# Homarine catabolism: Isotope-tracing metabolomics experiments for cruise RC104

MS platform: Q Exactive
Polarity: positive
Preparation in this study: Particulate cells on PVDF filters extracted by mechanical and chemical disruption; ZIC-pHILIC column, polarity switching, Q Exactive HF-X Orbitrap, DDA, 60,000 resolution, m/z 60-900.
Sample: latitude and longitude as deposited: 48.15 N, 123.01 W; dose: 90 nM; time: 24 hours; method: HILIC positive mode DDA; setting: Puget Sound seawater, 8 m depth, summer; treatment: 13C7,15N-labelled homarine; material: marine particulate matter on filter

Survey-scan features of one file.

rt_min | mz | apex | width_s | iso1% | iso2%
0.26 | 195.1226 | 9.7e3 | 14 | - | -
0.41 | 195.1228 | 9.1e3 | 15 | - | -
0.73 | 135.1016 | 7.1e3 | 15 | - | -
0.73 | 213.0943 | 6.6e3 | 43 | - | -
0.76 | 83.0558 | 1.5e4 | 18 | - | -
0.88 | 195.1229 | 7.9e3 | 18 | - | -
0.91 | 83.0657 | 2.0e4 | 24 | - | -
0.99 | 135.1015 | 6.8e3 | 10 | - | -
1.03 | 101.0714 | 1.9e4 | 9 | - | -
1.03 | 83.0559 | 1.7e4 | 12 | - | -
1.03 | 140.0819 | 1.1e4 | 7 | - | -
1.08 | 170.1176 | 6.8e3 | 19 | - | -
1.13 | 133.0635 | 1.5e4 | 35 | - | -
1.16 | 592.4610 | 7.1e3 | 6 | - | -
1.21 | 816.4218 | 8.8e3 | 7 | - | -
1.23 | 640.3176 | 3.8e4 | 27 | 30 | -
1.23 | 622.3067 | 1.5e4 | 18 | - | -
1.23 | 638.3778 | 1.1e4 | 16 | - | -
1.26 | 798.4119 | 8.2e3 | 9 | - | -
1.28 | 596.3279 | 1.6e4 | 22 | 40 | -
1.31 | 580.3359 | 2.5e4 | 24 | 27 | -
1.31 | 520.2785 | 1.0e4 | 9 | - | -
1.31 | 558.4210 | 8.8e3 | 13 | - | -
1.36 | 464.2524 | 4.3e4 | 20 | - | -
1.36 | 390.3001 | 3.9e4 | 17 | - | -
1.36 | 460.2690 | 2.5e4 | 17 | - | -
1.38 | 442.3373 | 4.9e4 | 30 | - | -
1.38 | 432.2380 | 4.0e4 | 34 | - | -
1.38 | 500.3792 | 2.4e4 | 27 | - | -
1.38 | 349.2735 | 2.1e4 | 17 | - | -
1.38 | 462.2367 | 9.1e3 | 10 | - | -
1.38 | 473.2646 | 6.9e3 | 7 | - | -
1.41 | 464.2125 | 1.7e4 | 23 | - | -
1.41 | 388.2844 | 1.6e4 | 16 | - | -
1.43 | 327.2314 | 5.4e4 | 17 | - | -
1.43 | 522.2942 | 4.5e4 | 27 | - | -
1.43 | 283.2055 | 3.2e4 | 17 | - | -
1.43 | 346.2738 | 2.7e4 | 10 | - | -
1.43 | 385.2986 | 2.4e4 | 23 | - | -
1.43 | 409.2261 | 1.8e4 | 27 | - | -
1.43 | 404.1948 | 1.3e4 | 7 | - | -
1.45 | 223.2056 | 6.2e4 | 15 | - | -
1.45 | 354.2846 | 3.8e4 | 20 | - | -
1.45 | 450.2332 | 3.3e4 | 39 | - | -
1.45 | 316.2845 | 3.3e4 | 25 | - | -
1.45 | 297.2423 | 1.6e4 | 10 | - | -
1.45 | 243.1828 | 1.4e4 | 9 | - | -
1.48 | 318.2426 | 8.1e4 | 16 | 25 | -
1.48 | 352.1963 | 5.8e4 | 28 | - | -
1.48 | 290.2112 | 5.4e4 | 17 | - | -
1.48 | 420.2741 | 3.7e4 | 24 | - | -
1.48 | 215.1429 | 3.7e4 | 31 | - | -
1.48 | 213.1637 | 3.1e4 | 18 | - | -
1.48 | 313.1769 | 2.5e4 | 11 | - | -
1.48 | 434.2417 | 2.4e4 | 17 | - | -
1.48 | 179.1430 | 2.3e4 | 25 | - | -
1.48 | 340.2844 | 2.3e4 | 21 | - | -
1.48 | 479.2997 | 2.3e4 | 10 | - | -
1.48 | 209.1536 | 2.3e4 | 33 | - | -
1.48 | 279.1953 | 2.2e4 | 31 | - | -
1.48 | 252.2036 | 2.2e4 | 22 | - | -
1.48 | 295.2266 | 2.0e4 | 24 | - | -
1.48 | 331.2087 | 1.8e4 | 12 | - | -
1.48 | 354.2544 | 1.4e4 | 7 | - | -
1.48 | 443.3410 | 1.4e4 | 13 | - | -
1.48 | 393.2744 | 1.3e4 | 7 | - | -
1.50 | 159.1168 | 5.8e4 | 28 | - | -
1.50 | 586.3069 | 5.5e4 | 28 | - | -
1.50 | 334.2090 | 5.3e4 | 25 | - | -
1.50 | 173.1325 | 4.4e4 | 25 | - | -
1.50 | 177.1273 | 4.3e4 | 30 | - | -
1.50 | 406.2105 | 4.2e4 | 14 | - | -
1.50 | 297.2058 | 3.9e4 | 35 | - | -
1.50 | 128.0621 | 3.7e4 | 31 | - | -
1.50 | 311.2406 | 3.5e4 | 21 | - | -
1.50 | 383.2190 | 3.4e4 | 20 | - | -
1.50 | 257.1897 | 3.3e4 | 24 | - | -
1.50 | 285.1846 | 2.9e4 | 27 | - | -
1.50 | 338.2169 | 2.8e4 | 32 | - | -
1.50 | 323.2214 | 2.8e4 | 25 | - | -
1.50 | 367.2687 | 2.8e4 | 23 | - | -
1.50 | 271.2266 | 2.7e4 | 18 | - | -
1.50 | 436.2176 | 2.6e4 | 55 | - | -
1.50 | 286.2374 | 2.5e4 | 25 | - | -
1.50 | 295.1901 | 2.5e4 | 27 | - | -
1.50 | 135.1168 | 2.5e4 | 35 | - | -
1.50 | 197.1324 | 2.4e4 | 28 | - | -
1.50 | 288.2531 | 2.1e4 | 20 | - | -
1.50 | 456.2235 | 2.0e4 | 11 | - | -
1.50 | 303.2316 | 1.8e4 | 14 | - | -
1.50 | 366.2636 | 1.8e4 | 19 | - | -
1.50 | 320.2582 | 1.7e4 | 10 | - | -
1.50 | 323.2002 | 1.6e4 | 11 | - | -
1.52 | 175.1117 | 4.9e4 | 29 | - | -
1.52 | 359.2213 | 4.0e4 | 27 | - | -
1.52 | 83.0561 | 2.5e4 | 69 | - | -
1.52 | 358.2949 | 2.0e4 | 21 | - | -
1.52 | 391.2588 | 1.8e4 | 14 | - | -
1.52 | 684.3437 | 1.4e4 | 19 | - | -
1.52 | 396.2953 | 1.2e4 | 17 | - | -
1.55 | 384.3104 | 5.4e4 | 24 | - | -
1.55 | 337.2370 | 5.4e4 | 28 | - | -
1.55 | 324.2014 | 5.0e4 | 25 | - | -
1.55 | 303.1436 | 4.9e4 | 31 | - | -
1.55 | 355.1876 | 4.4e4 | 18 | - | -
1.55 | 292.2268 | 3.9e4 | 27 | - | -
1.55 | 319.2265 | 3.4e4 | 24 | - | -
1.55 | 421.2575 | 3.2e4 | 14 | - | -
1.55 | 296.2429 | 2.9e4 | 19 | - | -
1.55 | 360.2530 | 2.5e4 | 22 | - | -
1.55 | 399.2139 | 2.1e4 | 15 | - | -
1.55 | 398.1814 | 2.1e4 | 5 | - | -
1.55 | 285.1457 | 1.9e4 | 8 | - | -
1.55 | 195.1380 | 1.9e4 | 31 | - | -
1.55 | 406.2432 | 1.8e4 | 7 | - | -
1.55 | 253.1585 | 1.8e4 | 21 | - | -
1.55 | 367.2840 | 1.5e4 | 16 | - | -
1.57 | 422.2897 | 7.5e4 | 27 | 27 | -
1.57 | 95.0860 | 7.3e4 | 35 | - | -
1.57 | 348.2014 | 7.2e4 | 25 | - | -
1.57 | 145.1011 | 6.7e4 | 27 | - | -
1.57 | 324.2378 | 6.2e4 | 27 | - | -
1.57 | 149.0961 | 6.0e4 | 30 | - | -
1.57 | 255.1741 | 5.6e4 | 24 | - | -
1.57 | 335.2214 | 5.5e4 | 31 | - | -
1.57 | 135.0804 | 4.8e4 | 30 | - | -
1.57 | 147.1168 | 4.1e4 | 34 | - | -
1.57 | 207.1379 | 4.0e4 | 32 | - | -
1.57 | 227.1429 | 3.6e4 | 27 | - | -
1.57 | 452.2489 | 3.4e4 | 37 | - | -
1.57 | 169.1011 | 3.0e4 | 31 | - | -
1.57 | 436.2691 | 2.6e4 | 32 | - | -
1.57 | 155.0855 | 2.6e4 | 28 | - | -
1.57 | 211.1480 | 2.6e4 | 28 | - | -
1.57 | 217.1586 | 2.5e4 | 37 | - | -
1.57 | 261.1848 | 2.5e4 | 18 | - | -
1.57 | 243.1742 | 2.4e4 | 21 | - | -
1.57 | 411.2567 | 2.2e4 | 31 | - | -
1.57 | 223.1481 | 2.0e4 | 24 | - | -
1.57 | 383.2901 | 2.0e4 | 24 | - | -
1.57 | 373.1774 | 2.0e4 | 20 | - | -
1.57 | 209.1325 | 1.7e4 | 25 | - | -
1.57 | 420.2224 | 1.6e4 | 17 | - | -
1.57 | 275.1917 | 1.4e4 | 8 | - | -
1.59 | 129.0699 | 7.7e4 | 30 | - | -
1.59 | 376.2479 | 6.6e4 | 31 | - | -
1.59 | 249.1483 | 6.5e4 | 30 | - | -
1.59 | 147.0804 | 5.3e4 | 28 | - | -
1.59 | 143.0855 | 5.3e4 | 29 | - | -
1.59 | 229.1069 | 4.9e4 | 24 | - | -
1.59 | 109.0651 | 4.8e4 | 37 | - | -
1.59 | 171.1166 | 4.3e4 | 25 | - | -
1.59 | 277.1796 | 4.3e4 | 28 | - | -
1.59 | 115.0544 | 4.2e4 | 30 | - | -
1.59 | 241.1585 | 3.6e4 | 25 | - | -
1.59 | 93.0703 | 3.6e4 | 33 | - | -
1.59 | 141.0698 | 3.5e4 | 28 | - | -
1.59 | 189.1273 | 3.4e4 | 28 | - | -
1.59 | 289.2159 | 3.3e4 | 28 | - | -
1.59 | 83.0657 | 3.2e4 | 17 | - | -
1.59 | 187.1117 | 3.1e4 | 28 | - | -
1.59 | 121.0650 | 2.9e4 | 31 | - | -
1.59 | 107.0495 | 2.7e4 | 35 | - | -
1.59 | 185.1324 | 2.7e4 | 33 | - | -
1.59 | 358.2585 | 2.6e4 | 24 | - | -
1.59 | 243.1379 | 2.5e4 | 31 | - | -
1.59 | 173.0961 | 2.4e4 | 33 | - | -
1.59 | 221.1535 | 2.3e4 | 33 | - | -
1.59 | 266.1959 | 2.3e4 | 18 | - | -
1.59 | 269.1534 | 2.1e4 | 29 | - | -
1.59 | 587.3101 | 1.5e4 | 20 | - | -
1.59 | 308.2066 | 1.5e4 | 12 | - | -
1.59 | 332.2218 | 1.5e4 | 19 | - | -
1.62 | 395.2618 | 4.5e4 | 27 | - | -
1.62 | 392.2427 | 4.4e4 | 25 | - | -
1.62 | 262.1647 | 2.9e4 | 27 | - | -
1.62 | 211.0964 | 2.7e4 | 26 | - | -
1.62 | 322.2009 | 2.5e4 | 34 | - | -
1.62 | 201.1637 | 2.4e4 | 25 | - | -
1.62 | 287.2003 | 2.1e4 | 22 | - | -
1.62 | 338.2323 | 1.8e4 | 15 | - | -
1.62 | 303.1952 | 1.7e4 | 27 | - | -
1.62 | 432.2619 | 1.6e4 | 11 | - | -
1.62 | 452.2643 | 1.6e4 | 22 | - | -
1.62 | 91.0422 | 1.5e4 | 28 | - | -
1.64 | 370.2069 | 7.8e4 | 21 | - | -
1.64 | 297.1847 | 7.4e4 | 27 | - | -
1.64 | 349.2005 | 6.7e4 | 34 | 25 | -
1.64 | 329.1721 | 4.5e4 | 22 | - | -
1.64 | 438.2848 | 4.3e4 | 30 | - | -
1.64 | 310.1857 | 3.6e4 | 22 | - | -
1.64 | 197.1172 | 3.3e4 | 33 | - | -
1.64 | 203.1066 | 3.2e4 | 31 | - | -
1.64 | 473.1993 | 2.5e4 | 14 | - | -
1.64 | 382.2946 | 2.5e4 | 28 | - | -
1.64 | 283.1902 | 2.4e4 | 33 | - | -
1.64 | 199.1117 | 2.2e4 | 27 | - | -
1.64 | 264.1956 | 2.0e4 | 15 | - | -
1.64 | 348.2165 | 2.0e4 | 27 | - | -
1.64 | 111.0443 | 1.9e4 | 33 | - | -
1.64 | 115.0756 | 1.9e4 | 34 | - | -
1.64 | 155.0702 | 1.8e4 | 21 | - | -
1.64 | 280.1752 | 1.5e4 | 10 | - | -
1.66 | 340.2116 | 7.7e4 | 28 | - | -
1.66 | 410.2534 | 7.6e4 | 31 | - | -
1.66 | 234.1334 | 7.6e4 | 22 | - | -
1.66 | 340.1962 | 7.4e4 | 20 | - | -
1.66 | 373.1982 | 6.5e4 | 22 | - | -
1.66 | 205.1223 | 6.5e4 | 28 | - | -
1.66 | 121.1013 | 5.9e4 | 35 | - | -
1.66 | 281.1898 | 4.9e4 | 27 | - | -
1.66 | 229.1585 | 4.6e4 | 21 | - | -
1.66 | 161.1324 | 4.5e4 | 27 | - | -
1.66 | 107.0858 | 4.5e4 | 31 | - | -
1.66 | 382.2221 | 4.3e4 | 38 | - | -
1.66 | 201.1273 | 4.1e4 | 30 | - | -
1.66 | 217.1222 | 3.9e4 | 30 | - | -
1.66 | 351.2356 | 3.7e4 | 22 | - | -
1.66 | 364.2114 | 3.4e4 | 30 | - | -
1.66 | 313.1798 | 3.3e4 | 24 | - | -
1.66 | 183.1168 | 3.3e4 | 30 | - | -
1.66 | 199.1481 | 3.2e4 | 27 | - | -
1.66 | 354.2119 | 3.1e4 | 27 | - | -
1.66 | 254.1595 | 3.1e4 | 18 | - | -
1.66 | 351.2210 | 2.9e4 | 18 | - | -
1.66 | 97.0652 | 2.8e4 | 47 | - | -
1.66 | 416.2489 | 2.7e4 | 18 | - | -
1.66 | 401.2295 | 2.6e4 | 12 | - | -
1.66 | 235.1327 | 2.5e4 | 25 | - | -
1.66 | 382.2585 | 2.4e4 | 24 | - | -
1.66 | 213.1273 | 2.3e4 | 25 | - | -
1.66 | 113.0600 | 2.3e4 | 30 | - | -
1.66 | 275.1639 | 2.2e4 | 27 | - | -
1.66 | 187.1480 | 2.0e4 | 27 | - | -
1.66 | 229.1222 | 2.0e4 | 33 | - | -
1.66 | 151.0753 | 2.0e4 | 35 | - | -
1.66 | 211.1328 | 2.0e4 | 30 | - | -
1.66 | 282.2061 | 1.9e4 | 19 | - | -
1.66 | 310.2010 | 1.8e4 | 8 | - | -
1.66 | 181.1011 | 1.7e4 | 20 | - | -
1.66 | 398.2382 | 1.7e4 | 11 | - | -
1.66 | 538.2858 | 1.6e4 | 27 | - | -
1.69 | 133.1012 | 7.0e4 | 33 | - | -
1.69 | 173.0808 | 6.5e4 | 22 | - | -
1.69 | 219.1379 | 6.2e4 | 30 | - | -
1.69 | 368.2279 | 4.7e4 | 23 | - | -
1.69 | 157.1011 | 4.6e4 | 30 | - | -
1.69 | 109.1015 | 4.5e4 | 54 | - | -
1.69 | 223.1327 | 4.2e4 | 31 | - | -
1.69 | 179.1066 | 4.1e4 | 30 | - | -
1.69 | 347.1849 | 4.1e4 | 37 | - | -
1.69 | 524.2703 | 3.3e4 | 41 | - | -
1.69 | 298.1860 | 3.0e4 | 25 | - | -
1.69 | 388.2360 | 2.5e4 | 17 | - | -
1.69 | 290.1595 | 2.2e4 | 31 | - | -
1.69 | 484.2692 | 2.1e4 | 27 | - | -
1.69 | 247.1328 | 2.0e4 | 31 | - | -
1.69 | 237.1331 | 2.0e4 | 10 | - | -
1.69 | 123.1169 | 1.9e4 | 21 | - | -
1.69 | 222.1335 | 1.5e4 | 16 | - | -
1.71 | 231.1378 | 7.5e4 | 27 | - | -
1.71 | 424.3053 | 5.2e4 | 22 | - | -
1.71 | 270.1909 | 4.4e4 | 20 | - | -
1.71 | 163.1117 | 4.2e4 | 23 | - | -
1.71 | 372.2225 | 4.1e4 | 17 | - | -
1.71 | 165.0910 | 3.2e4 | 46 | - | -
1.71 | 371.1826 | 3.0e4 | 31 | - | -
1.71 | 151.1117 | 2.4e4 | 34 | - | -
1.71 | 251.1640 | 2.4e4 | 31 | - | -
1.71 | 366.1758 | 2.1e4 | 10 | - | -
1.71 | 323.1846 | 2.1e4 | 38 | - | -
1.71 | 81.0705 | 2.0e4 | 31 | - | -
1.71 | 139.0753 | 2.0e4 | 37 | - | -
1.71 | 380.2065 | 2.0e4 | 34 | - | -
1.71 | 221.1171 | 1.9e4 | 47 | - | -
1.71 | 358.2432 | 1.9e4 | 10 | - | -
1.71 | 312.1803 | 1.7e4 | 31 | - | -
1.71 | 149.1325 | 1.4e4 | 17 | - | -
1.73 | 281.1745 | 5.6e4 | 23 | - | -
1.73 | 312.2167 | 4.8e4 | 28 | - | -
1.73 | 369.2462 | 4.7e4 | 27 | - | -
1.73 | 123.0806 | 4.2e4 | 40 | - | -
1.73 | 408.2379 | 3.1e4 | 33 | - | -
1.73 | 235.1691 | 3.0e4 | 24 | - | -
1.73 | 303.1570 | 2.3e4 | 30 | - | -
1.73 | 454.2796 | 2.2e4 | 31 | - | -
1.73 | 415.2108 | 2.2e4 | 36 | - | -
1.73 | 382.2069 | 2.2e4 | 19 | - | -
1.73 | 552.3015 | 2.1e4 | 24 | - | -
1.73 | 326.1959 | 1.9e4 | 32 | - | -
1.73 | 400.3054 | 1.8e4 | 7 | - | -
1.73 | 277.1433 | 1.7e4 | 20 | - | -
1.73 | 237.1484 | 1.7e4 | 24 | - | -
1.73 | 420.2223 | 1.6e4 | 23 | - | -
1.75 | 99.0921 | 5.5e4 | 26 | - | -
1.75 | 330.2272 | 3.4e4 | 20 | - | -
1.75 | 153.0909 | 2.8e4 | 38 | - | -
1.75 | 295.1536 | 2.2e4 | 27 | - | -
1.75 | 354.2272 | 1.9e4 | 47 | - | -
1.75 | 380.2430 | 1.8e4 | 34 | - | -
1.78 | 321.1542 | 6.9e4 | 16 | - | -
1.78 | 196.1696 | 4.9e4 | 27 | - | -
1.78 | 316.2116 | 4.6e4 | 23 | - | -
1.78 | 95.0496 | 2.9e4 | 62 | - | -
1.78 | 177.0909 | 2.7e4 | 28 | - | -
1.78 | 137.0961 | 2.7e4 | 35 | - | -
1.78 | 209.1383 | 2.6e4 | 24 | - | -
1.78 | 111.0807 | 2.3e4 | 54 | - | -
1.78 | 183.1016 | 2.2e4 | 40 | - | -
1.78 | 364.2479 | 2.1e4 | 35 | - | -
1.78 | 356.1911 | 2.0e4 | 12 | - | -
1.78 | 336.2014 | 1.9e4 | 26 | - | -
1.78 | 478.2281 | 1.7e4 | 11 | - | -
1.80 | 308.1701 | 8.0e4 | 14 | - | -
1.80 | 309.2058 | 7.5e4 | 30 | - | -
1.80 | 261.1484 | 6.6e4 | 21 | - | -
1.80 | 193.1434 | 5.1e4 | 22 | - | -
1.80 | 191.1066 | 4.6e4 | 33 | - | -
1.80 | 193.1223 | 4.0e4 | 40 | - | -
1.80 | 389.1932 | 3.3e4 | 33 | - | -
1.80 | 314.2169 | 3.1e4 | 20 | - | -
1.80 | 342.2636 | 3.0e4 | 32 | - | -
1.80 | 332.2792 | 2.7e4 | 28 | - | -
1.80 | 291.1436 | 2.4e4 | 16 | - | -
1.80 | 181.1222 | 2.3e4 | 41 | - | -
1.80 | 388.2539 | 2.3e4 | 19 | - | -
1.80 | 352.2116 | 1.7e4 | 30 | - | -
1.80 | 292.1752 | 1.7e4 | 16 | - | -
1.80 | 256.2633 | 1.4e4 | 33 | - | -
1.82 | 314.1959 | 5.8e4 | 24 | - | -
1.82 | 312.2247 | 4.8e4 | 21 | - | -
1.82 | 210.1699 | 3.9e4 | 19 | - | -
1.82 | 426.2483 | 3.7e4 | 40 | - | -
1.82 | 394.2069 | 2.9e4 | 25 | - | -
1.82 | 184.1696 | 2.9e4 | 32 | - | -
1.82 | 422.2380 | 2.7e4 | 25 | - | -
1.82 | 209.1171 | 2.6e4 | 30 | - | -
1.82 | 328.2115 | 2.6e4 | 33 | - | -
1.82 | 163.0753 | 2.1e4 | 43 | - | -
1.82 | 272.1854 | 2.0e4 | 40 | - | -
1.82 | 274.2011 | 1.8e4 | 12 | - | -
1.82 | 304.2479 | 1.7e4 | 40 | - | -
1.82 | 286.2123 | 1.5e4 | 36 | - | -
1.85 | 312.2015 | 3.4e4 | 16 | - | -
1.85 | 267.1589 | 3.4e4 | 31 | - | -
1.85 | 356.2064 | 2.8e4 | 51 | - | -
1.85 | 241.1182 | 1.9e4 | 10 | - | -
1.85 | 195.1016 | 1.6e4 | 20 | - | -
1.87 | 344.2276 | 7.6e4 | 20 | - | -
1.87 | 117.0548 | 7.4e4 | 22 | - | -
1.87 | 169.1222 | 2.3e4 | 20 | - | -
1.87 | 171.1379 | 1.9e4 | 25 | - | -
1.87 | 215.1753 | 1.9e4 | 22 | - | -
1.87 | 139.1117 | 1.6e4 | 28 | - | -
1.87 | 265.1432 | 1.6e4 | 32 | - | -
1.87 | 482.2595 | 1.6e4 | 19 | - | -
1.87 | 454.2282 | 1.5e4 | 10 | - | -
1.87 | 123.1170 | 1.3e4 | 13 | - | -
1.90 | 294.1544 | 3.5e4 | 16 | - | -
1.90 | 390.1757 | 1.5e4 | 7 | - | -
1.92 | 172.1331 | 6.4e4 | 36 | - | -
1.92 | 283.1748 | 3.5e4 | 19 | - | -
1.92 | 532.2964 | 2.2e4 | 19 | - | -
1.92 | 301.2048 | 1.9e4 | 10 | - | -
1.92 | 205.1071 | 1.4e4 | 9 | - | -
1.92 | 260.1504 | 1.3e4 | 10 | - | -
1.97 | 246.1891 | 4.0e4 | 20 | - | -
1.97 | 276.1805 | 2.3e4 | 23 | - | -
1.97 | 418.2069 | 1.9e4 | 17 | - | -
1.97 | 440.2122 | 1.2e4 | 16 | - | -
2.00 | 289.2483 | 4.1e4 | 13 | - | -
2.00 | 223.1176 | 2.2e4 | 17 | - | -
2.00 | 260.1855 | 2.2e4 | 14 | - | -
2.00 | 374.2899 | 1.8e4 | 15 | - | -
2.02 | 167.1066 | 6.9e4 | 25 | - | -
2.02 | 226.1800 | 6.3e4 | 16 | - | -
2.02 | 185.1172 | 3.2e4 | 22 | - | -
2.02 | 248.1855 | 2.6e4 | 22 | - | -
2.02 | 267.1677 | 2.3e4 | 16 | - | -
2.02 | 300.1803 | 2.0e4 | 44 | - | -
2.02 | 440.3004 | 1.7e4 | 26 | - | -
2.02 | 143.1066 | 1.6e4 | 23 | - | -
2.02 | 186.1487 | 1.2e4 | 14 | - | -
2.04 | 244.1906 | 7.6e4 | 16 | - | -
2.04 | 376.1962 | 2.9e4 | 20 | - | -
2.04 | 348.1649 | 2.6e4 | 19 | - | -
2.04 | 158.1175 | 2.5e4 | 40 | - | -
2.04 | 218.2114 | 2.0e4 | 29 | - | -
2.04 | 220.1542 | 1.9e4 | 20 | - | -
2.04 | 280.1389 | 1.3e4 | 10 | - | -
2.04 | 338.1957 | 1.2e4 | 14 | - | -
2.04 | 272.1490 | 1.2e4 | 30 | - | -
2.04 | 152.1070 | 1.2e4 | 16 | - | -
2.07 | 334.1857 | 3.7e4 | 19 | - | -
2.07 | 316.2228 | 3.4e4 | 17 | - | -
2.07 | 442.2280 | 2.1e4 | 16 | - | -
2.07 | 174.1489 | 1.9e4 | 23 | - | -
2.07 | 246.1829 | 1.6e4 | 17 | - | -
2.07 | 336.3257 | 1.5e4 | 20 | - | -
2.07 | 378.2119 | 1.4e4 | 14 | - | -
